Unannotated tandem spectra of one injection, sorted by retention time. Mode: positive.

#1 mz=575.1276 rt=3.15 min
mz:
101.072 112.050 113.055 127.090 136.062 155.082 189.082 192.075 196.058 216.085 217.116 229.152 256.147 258.130 286.136 305.043 332.075 368.665 426.153 483.038 514.658 573.192
RA:
11 100 10 10 59 18 16 12 10 15 28 16 11 10 10 15 19 10 11 10 11 10

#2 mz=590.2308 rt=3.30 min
mz:
112.050 127.047 135.096 156.119 158.044 159.046 185.054 201.120 203.064 216.083 227.173 231.059 232.075 273.070 274.076 324.083 342.104 382.180 388.093 389.105 390.101 410.174
RA:
24 20 17 18 80 22 19 21 53 28 17 100 17 84 21 58 33 20 69 22 27 17

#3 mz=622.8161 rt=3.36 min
mz:
136.062 143.118 152.055 161.053 203.102 204.100 211.146 247.107 268.135 289.082 349.218 400.135 407.156 413.159 456.207 485.249 486.198 496.041 506.207 519.535 581.086 621.293
RA:
28 26 67 45 100 34 35 25 32 28 37 25 31 27 28 27 28 29 29 25 28 27

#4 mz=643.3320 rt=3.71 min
mz:
132.104 145.090 171.112 186.075 217.077 219.154 229.154 230.157 231.070 245.076 249.173 274.104 286.136 302.099 327.191 346.145 350.136 370.699 414.239 415.177 415.226 643.333
RA:
15 14 11 11 15 13 100 19 11 16 12 13 25 12 12 15 13 12 16 34 13 12

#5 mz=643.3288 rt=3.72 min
mz:
132.101 171.113 172.079 183.147 189.085 227.099 229.153 230.154 245.072 286.136 302.096 340.181 342.128 352.145 358.201 387.185 388.186 415.180 435.159 462.227 485.327 643.336
RA:
6 5 4 5 5 5 100 10 9 21 9 7 6 5 5 18 6 26 4 4 4 14

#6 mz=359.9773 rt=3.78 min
mz:
120.080 129.101 130.088 132.103 136.074 152.146 169.131 175.112 183.110 187.146 197.169 201.121 203.117 213.116 215.137 217.134 218.134 226.120 233.062 251.108 265.167 322.087
RA:
65 35 32 20 36 19 25 22 21 18 19 88 17 33 100 30 21 21 20 18 18 21

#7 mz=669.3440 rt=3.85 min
mz:
115.092 129.101 169.130 187.153 195.113 197.125 201.123 215.135 216.085 229.153 230.107 230.157 233.172 300.182 312.156 313.177 357.206 441.198 443.203 516.258 538.245 667.389
RA:
10 16 15 11 13 17 16 19 11 100 14 20 10 10 20 10 10 15 12 10 10 10

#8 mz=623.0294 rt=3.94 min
mz:
120.083 136.057 173.099 203.138 204.080 242.149 247.078 249.120 289.025 313.222 344.149 374.674 380.170 383.152 389.211 418.119 478.002 525.271 533.566 559.092 605.337 623.035
RA:
53 37 40 34 38 35 38 34 37 33 33 37 32 38 32 37 36 34 42 46 35 100

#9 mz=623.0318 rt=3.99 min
mz:
118.092 120.080 123.099 129.101 138.067 182.098 185.128 187.143 215.133 227.134 241.115 277.115 299.115 300.113 362.110 414.133 454.151 455.559 455.983 540.000 558.047 623.029
RA:
25 38 22 24 21 21 22 23 31 22 21 31 22 23 31 23 33 22 23 21 26 100

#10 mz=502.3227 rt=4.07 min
mz:
110.073 120.079 129.106 132.103 136.073 143.119 171.114 173.127 174.131 185.052 199.107 201.122 203.136 204.143 229.156 247.098 284.199 300.190 309.130 381.260 384.145 491.786
RA:
20 15 38 24 13 19 26 100 31 19 12 99 32 18 49 12 18 33 13 12 13 13

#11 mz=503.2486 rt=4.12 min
mz:
110.069 117.068 129.104 136.074 161.040 167.089 171.110 175.122 181.066 187.105 200.115 201.118 202.128 217.083 229.152 247.105 248.107 326.156 359.203 385.218 465.284 477.755
RA:
21 9 9 18 10 9 14 10 9 9 9 19 11 10 100 28 15 9 9 9 9 9

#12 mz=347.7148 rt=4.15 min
mz:
102.058 110.074 119.048 132.099 136.075 141.130 151.100 158.085 178.130 205.166 223.153 226.113 236.134 250.119 251.147 256.896 284.095 305.704 328.112 330.095 344.173 346.182
RA:
28 39 32 52 28 32 33 26 29 26 49 27 31 30 100 27 27 40 26 28 32 34

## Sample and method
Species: Homo sapiens
Acquired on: maXis
Study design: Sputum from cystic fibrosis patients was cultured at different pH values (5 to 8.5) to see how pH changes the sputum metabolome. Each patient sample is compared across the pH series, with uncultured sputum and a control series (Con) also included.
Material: cystic fibrosis sputum
Treatment: culture in medium at set pH
Dose: pH 8.5
Clinical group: cystic fibrosis
Dataset: WinCF pH Experiment Dec 2015
